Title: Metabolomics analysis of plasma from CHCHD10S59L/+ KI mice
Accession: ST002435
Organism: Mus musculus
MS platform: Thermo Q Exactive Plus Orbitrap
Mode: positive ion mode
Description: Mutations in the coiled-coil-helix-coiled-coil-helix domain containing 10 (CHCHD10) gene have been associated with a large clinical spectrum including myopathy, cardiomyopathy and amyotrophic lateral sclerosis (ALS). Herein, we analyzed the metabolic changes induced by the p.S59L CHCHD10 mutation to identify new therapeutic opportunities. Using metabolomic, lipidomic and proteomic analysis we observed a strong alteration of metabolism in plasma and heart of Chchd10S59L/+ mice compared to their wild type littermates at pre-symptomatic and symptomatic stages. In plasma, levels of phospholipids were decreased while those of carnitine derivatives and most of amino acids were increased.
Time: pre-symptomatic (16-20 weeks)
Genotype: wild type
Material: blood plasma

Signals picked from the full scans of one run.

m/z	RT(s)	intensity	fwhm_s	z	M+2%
144.066	594	1.6e6	32	-	-
770.969	594	1.4e6	3	2	-
105.111	594	3.2e5	5	-	-
595.257	594	9.1e5	5	-	-
736.478	594	5.3e5	3	1	-
151.116	594	5.0e5	27	-	-
160.097	594	1.3e6	5	-	-
755.995	594	8.7e5	5	-	-
536.299	594	5.3e5	6	-	-
522.357	594	3.7e5	4	-	-
181.989	594	3.1e5	1	-	-
574.318	595	4.2e5	2	-	-
538.352	595	3.6e5	2	-	-
406.271	595	7.0e5	3	-	-
70.066	595	3.1e5	3	-	-
568.326	595	1.6e6	3	1	-
200.092	595	5.7e5	2	-	-
668.415	596	5.5e5	4	-	-
534.320	596	4.4e5	3	1	-
516.307	596	3.0e5	3	-	-
279.171	596	1.3e6	3	1	-
325.249	596	1.2e6	3	1	-
311.234	596	2.7e5	2	-	-
170.118	596	2.6e5	13	-	-
72.082	596	6.4e5	12	-	-
204.124	596	4.4e5	11	-	-
582.305	596	2.6e5	4	-	-
654.400	597	3.1e5	4	-	-
114.067	597	2.7e5	17	-	-
189.124	598	5.2e5	12	-	-
262.166	598	1.6e6	3	1	-
584.336	599	3.9e5	4	1	-
175.108	599	3.4e5	4	-	-
486.824	599	2.8e5	13	-	-
547.387	600	4.8e5	3	1	-
132.077	600	1.5e6	9	-	-
151.036	600	4.9e5	6	-	-
316.224	601	4.0e5	4	1	-
527.851	601	3.7e5	13	-	-
296.259	601	5.2e5	12	-	-
88.076	602	1.7e6	13	-	-
504.835	602	3.3e5	13	-	-
146.981	602	2.7e5	15	-	-
61.041	602	4.8e5	3	-	-
291.125	603	4.2e5	8	-	-
61.041	603	4.7e5	1	-	-
114.092	603	4.5e5	8	1	-
708.447	604	1.5e6	3	1	7
540.367	604	1.1e6	3	1	7
550.315	604	8.5e5	5	1	-
654.400	604	3.2e5	4	1	-
176.165	604	3.2e5	5	-	-
267.664	604	3.3e5	5	-	-
692.416	605	5.6e5	3	1	10
127.051	605	1.3e6	3	1	-
58.066	606	4.1e5	2	-	-
61.041	606	5.3e5	2	-	-
118.121	606	3.4e5	1	-	-
72.082	606	4.9e5	3	-	-
560.336	606	4.8e5	4	1	-
558.321	606	4.0e5	3	-	-
552.295	606	3.2e5	5	-	-
175.108	606	3.2e5	5	-	-
518.326	606	2.7e5	5	-	-
118.121	607	1.3e6	1	-	-
118.054	608	1.2e6	2	-	-
102.092	608	9.8e5	3	-	-
86.061	608	6.1e5	11	-	-
103.039	608	5.5e5	5	-	-
538.353	608	1.4e6	9	1	-
120.102	608	4.8e5	23	-	-
200.973	608	3.5e5	2	-	-
470.316	608	3.0e5	3	-	-
176.140	608	2.6e5	1	-	-
163.110	608	9.6e5	3	-	-
102.092	609	1.2e6	3	-	-
132.102	609	1.5e6	18	-	-
304.125	609	3.2e5	5	-	-
740.700	609	3.2e5	3	-	-
113.964	609	5.5e5	65	-	-
186.957	609	3.1e5	7	-	-
112.076	609	7.8e5	12	-	-
186.981	609	2.8e5	2	-	-
83.061	610	1.1e6	7	-	-
140.068	610	1.9e6	6	-	-
106.087	610	1.5e6	19	-	-
359.143	610	1.1e6	6	-	-
255.134	610	1.0e6	4	-	-
297.179	610	3.6e5	3	-	-
104.108	610	1.1e6	6	-	-
319.224	610	5.8e5	3	-	-
159.115	610	3.0e5	4	-	-
141.959	610	1.2e6	15	-	-
273.122	610	6.3e5	4	-	-
317.256	610	5.4e5	4	-	-
122.097	611	1.9e6	468	-	-
59.074	611	1.5e6	5	-	-
120.093	611	1.4e6	5	-	-
74.097	611	9.5e5	24	-	-
61.041	611	6.8e5	8	-	-
258.151	611	4.1e5	4	-	-
236.939	611	3.5e5	56	-	-
348.071	612	6.1e5	3	-	-
102.128	612	2.7e5	5	-	-
132.066	612	5.3e5	5	-	-
118.121	612	1.7e6	1	-	-
262.129	613	2.7e5	3	-	-
132.077	613	9.2e5	1	-	-
114.092	613	6.3e5	29	-	-
520.341	613	3.0e5	4	-	-
560.336	614	3.1e5	4	-	-
296.259	614	5.1e5	17	-	-
88.076	614	1.5e6	7	-	-
83.061	614	1.1e6	2	-	-
279.171	615	5.0e5	4	-	-
664.384	615	1.3e6	3	1	9
72.082	615	5.2e5	4	-	-
152.071	616	1.0e6	4	1	-
527.851	616	4.8e5	50	-	-
558.321	616	3.3e5	4	1	-
106.087	616	1.6e6	8	-	-
83.061	616	1.0e6	4	-	-
564.295	616	7.5e5	5	1	-
61.041	617	5.1e5	5	-	-
86.061	617	6.2e5	12	-	-
538.342	617	3.3e5	2	-	-
130.050	618	2.9e5	8	-	-
104.108	619	9.5e5	3	-	-
187.108	619	5.6e5	4	-	-
83.061	619	8.1e5	1	-	-
144.066	619	1.2e6	6	-	-
552.321	619	3.4e5	5	-	-
74.097	620	8.2e5	4	-	-
189.124	620	6.8e5	4	1	-
60.045	620	4.3e5	5	-	-
151.116	620	4.2e5	126	-	-
84.081	620	3.7e5	3	-	-
213.124	620	3.0e5	6	-	-
61.041	620	5.9e5	3	-	-
112.076	620	5.1e5	2	-	-
203.140	620	3.0e5	4	-	-
556.303	620	3.0e5	4	1	-
141.066	620	7.1e5	4	-	-
590.310	620	2.9e5	3	-	-
141.959	621	8.8e5	34	-	-
150.128	621	3.2e5	462	-	-
114.067	621	2.8e5	9	-	-
145.100	622	1.1e6	4	-	-
182.058	622	5.5e5	3	-	-
678.400	622	5.1e5	3	1	-
129.066	622	1.2e6	4	1	-
287.197	622	7.6e5	3	1	-
84.081	622	6.2e5	4	-	-
166.084	622	4.4e5	4	-	-
518.325	622	1.8e6	3	1	-
547.387	622	1.8e6	3	-	-
83.061	622	1.3e6	4	-	-
267.135	622	4.4e5	4	1	-
186.957	622	3.2e5	16	-	-
58.066	623	6.4e5	4	-	-
72.082	623	5.5e5	11	-	-
224.627	623	3.5e5	2	-	-
265.203	623	2.7e5	4	-	-
259.666	623	1.1e6	3	2	-
582.342	623	2.7e5	2	-	-
548.390	623	5.2e5	3	-	-
144.057	624	6.8e5	3	-	-
144.149	624	2.9e5	3	-	-
74.097	624	9.4e5	2	-	-
60.045	624	4.0e5	4	-	-
61.041	625	5.0e5	2	-	-
511.324	625	4.9e5	9	1	-
454.331	625	3.1e5	3	1	-
83.061	625	7.7e5	2	-	-
198.088	625	1.2e6	3	1	-
548.300	626	5.8e5	10	-	-
74.097	626	7.4e5	2	-	-
572.297	626	7.2e5	3	1	-
588.272	626	4.5e5	3	-	-
553.323	626	3.9e5	3	-	-
104.108	627	1.0e6	17	-	-
508.305	627	2.9e5	5	1	-
184.074	627	2.8e5	13	-	-
538.353	628	1.3e6	7	1	6
61.041	628	4.9e5	3	-	-
510.320	628	1.9e6	9	-	-
60.045	630	4.6e5	17	-	-
533.371	630	4.5e5	3	1	-
152.071	630	5.0e5	4	1	-
191.103	630	1.3e6	3	1	-
566.311	631	9.1e5	6	1	-
576.331	631	3.6e5	13	1	-
112.076	631	6.8e5	36	1	-
564.295	631	1.4e6	3	1	-
72.045	632	4.9e5	5	-	-
650.368	632	1.2e6	3	1	8
61.041	632	4.8e5	4	-	-
74.097	632	8.6e5	33	-	-
86.061	633	5.9e5	9	-	-
590.310	634	1.0e6	4	1	-
114.092	635	4.5e5	4	-	-
508.305	636	4.9e5	6	1	-
518.325	636	2.9e5	3	1	-
61.041	638	5.2e5	8	-	-
512.336	639	5.0e5	13	-	-
548.300	639	2.1e6	4	1	-
72.082	640	5.9e5	5	-	-
102.056	641	9.4e5	4	-	-
722.463	642	4.2e5	4	1	15
130.050	642	7.6e5	8	-	-
201.124	642	2.7e5	4	-	-
590.310	643	9.3e5	5	1	-
138.055	643	1.2e6	5	1	-
86.061	643	7.0e5	10	-	-
166.087	643	1.3e6	4	1	-
61.041	643	5.5e5	9	-	-
147.113	643	2.7e5	15	-	-
566.310	643	2.1e6	4	-	-
114.092	643	5.0e5	11	1	-
567.314	644	5.9e5	4	-	-
204.124	644	3.1e5	2	-	-
130.050	645	7.4e5	5	-	-
527.337	645	6.8e5	4	-	-
304.125	645	5.9e5	4	2	-
290.135	645	3.3e5	4	1	-
113.071	645	3.5e5	3	-	-
120.102	646	3.7e5	37	-	-
619.447	646	2.7e5	3	-	-
143.082	647	1.4e6	4	1	-
83.061	647	1.0e6	35	-	-
113.072	647	3.8e5	2	-	-
534.320	647	3.4e5	6	-	-
198.085	647	2.9e5	4	-	-
187.145	647	8.3e5	4	1	-
72.082	647	5.6e5	8	-	-
574.314	647	2.7e5	6	-	-
518.826	648	3.7e5	3	1	-
523.818	650	6.2e5	3	2	-
61.041	651	4.9e5	2	-	-
86.061	651	9.2e5	17	-	-
694.432	652	1.1e6	5	1	8
141.959	652	7.8e5	1	-	-
61.041	653	5.3e5	3	-	-
60.045	653	3.4e5	1	-	-
104.108	653	1.0e6	9	1	-
178.087	653	3.1e5	5	-	-
229.119	655	3.4e5	4	-	-
185.129	655	3.3e5	5	-	-
72.082	656	4.3e5	80	-	-
518.807	656	3.0e5	5	2	-
518.826	656	2.8e5	3	2	-
61.041	658	5.1e5	7	-	-
229.155	660	1.0e6	44	-	-
255.038	661	1.2e6	4	1	8
132.077	661	1.1e6	1	-	-
239.064	661	8.6e5	4	1	-
74.097	661	7.0e5	5	-	-
173.092	661	4.6e5	8	-	-
147.077	661	3.8e5	2	-	-
562.085	662	2.0e6	5	-	-
199.072	662	1.2e6	5	-	-
309.130	662	6.4e5	12	-	-
433.158	662	5.9e5	3	-	-
312.028	662	3.8e5	5	-	-
120.102	662	3.6e5	9	-	-
224.012	662	3.2e5	26	-	-
143.082	662	1.9e6	5	1	-
102.056	662	1.8e6	5	-	-
564.295	662	7.6e5	6	-	-
145.097	662	6.6e5	5	-	-
262.140	662	5.1e5	6	1	-
149.027	662	9.1e5	5	-	-
113.964	662	7.9e5	3	-	-
218.080	662	6.1e5	4	-	-
74.024	662	3.8e5	4	-	-
519.815	662	3.3e5	7	2	-
83.061	662	1.0e6	5	-	-
154.991	662	4.9e5	19	-	-
114.055	662	3.5e5	14	-	-
190.091	663	1.4e6	5	-	-
563.090	663	5.7e5	4	1	-
348.014	663	5.3e5	9	-	-
303.024	663	4.8e5	9	1	-
565.298	663	2.8e5	5	-	-
130.967	663	2.7e5	62	-	-
74.061	663	5.4e5	232	-	-
215.067	663	2.7e5	4	-	-
691.014	663	1.1e6	7	1	-
498.357	663	3.0e5	3	1	-
551.319	663	2.7e5	5	-	-
293.099	664	1.2e6	6	1	-
708.041	664	4.8e5	7	1	-
300.025	664	3.4e5	7	-	-
531.815	664	2.9e5	6	2	-
550.315	664	8.4e5	11	-	-
598.337	664	4.8e5	9	1	-
113.964	665	7.0e5	3	-	-
159.077	665	7.5e5	5	1	-
61.041	665	5.1e5	6	-	-
442.972	666	2.8e5	10	-	-
144.983	666	9.2e5	89	-	-
112.076	667	5.2e5	11	-	-
291.171	667	2.9e5	5	1	-
480.237	669	2.8e5	3	1	-
592.326	669	3.6e5	13	1	-
680.416	669	2.8e5	5	-	-
568.326	669	9.3e5	8	1	-
652.384	669	4.0e5	4	-	-
151.097	669	2.7e5	233	-	-
384.216	670	9.0e5	4	1	-
590.310	672	3.9e5	19	1	-
61.041	673	5.2e5	30	-	-
83.061	674	1.3e6	58	-	-
112.076	675	4.9e5	3	-	-
512.320	676	3.0e5	5	-	-
112.076	676	5.2e5	31	-	-
114.092	678	5.0e5	34	-	-
454.221	678	3.9e5	7	-	-
568.326	679	1.6e6	5	1	-
86.061	680	5.6e5	22	-	-
119.090	680	5.4e5	224	-	-
309.193	680	2.1e6	4	1	2
440.242	681	3.0e5	4	1	-
480.237	682	1.4e6	4	1	4
604.409	682	3.9e5	3	1	-
144.102	685	1.2e6	5	1	-
509.337	686	4.0e5	3	1	-
450.227	687	1.3e6	3	1	-
229.119	687	7.7e5	4	1	-
235.093	687	2.8e5	3	-	-
480.237	689	5.1e5	4	1	-
550.316	690	4.1e5	4	-	-
566.311	691	3.2e5	10	1	-
466.222	691	7.2e5	5	-	-
152.071	691	4.1e5	5	1	-
504.833	691	6.5e5	13	2	-
421.788	692	2.9e5	6	-	-
438.227	696	1.4e6	4	1	4
466.222	699	4.0e5	4	1	-
469.771	699	5.2e5	5	2	-
442.222	700	4.9e5	4	1	-
60.045	700	5.6e5	81	-	-
86.061	701	5.1e5	10	-	-
495.787	702	2.8e5	3	-	-
114.092	703	5.3e5	31	-	-
476.779	703	5.6e5	4	2	-
86.061	705	5.1e5	4	-	-
496.795	705	2.8e5	5	2	-
325.249	706	3.2e5	1	-	-
141.066	706	1.7e6	4	1	-
143.997	706	3.2e5	30	-	-
424.211	707	2.7e5	4	1	-
61.041	708	5.3e5	11	-	-
125.987	708	1.1e6	32	-	-
61.041	709	5.1e5	13	-	-
434.195	709	3.5e5	4	1	-
490.816	710	5.8e5	10	2	-
86.061	710	5.5e5	14	-	-
304.125	711	3.2e5	4	-	-
638.369	711	2.8e5	13	-	-
490.794	712	4.5e5	3	2	-
84.960	713	4.9e5	31	-	-
455.756	713	1.0e6	5	2	-
440.242	713	3.2e5	4	-	-
112.076	715	5.4e5	14	1	-
114.092	715	4.7e5	2	-	-
469.771	715	4.7e5	5	-	-
483.805	716	8.8e5	5	2	-
489.805	716	1.1e6	4	2	-
624.353	716	3.1e5	10	-	-
424.211	717	1.9e6	4	1	3
104.108	717	1.2e6	1	-	-
243.184	717	6.1e5	4	2	-
139.988	717	5.3e5	115	-	-
571.345	718	2.9e5	24	-	-
482.779	718	6.5e5	3	2	-
167.013	719	1.3e6	32	-	-
570.342	719	1.0e6	22	-	-
461.756	719	4.8e5	4	2	-
114.092	720	5.2e5	13	-	-
489.787	720	3.9e5	7	2	-
208.040	720	2.7e5	29	-	-
468.237	722	1.3e6	4	1	-
428.206	722	1.1e6	3	1	-
61.041	722	4.8e5	2	-	-
438.226	722	2.7e5	3	-	-
495.770	723	4.2e5	4	2	-
469.808	724	4.8e5	4	2	-
462.763	724	4.0e5	6	2	-
61.041	724	5.0e5	2	-	-
83.061	725	8.4e5	3	-	-
495.787	725	5.7e5	5	2	-
477.281	725	4.6e5	1	-	-
497.296	726	3.5e5	7	-	-
496.795	727	6.7e5	6	-	-
456.782	727	4.7e5	4	2	-
86.061	729	5.4e5	8	-	-
113.964	729	4.7e5	37	-	-
61.041	729	5.1e5	3	-	-
83.061	730	1.1e6	8	-	-
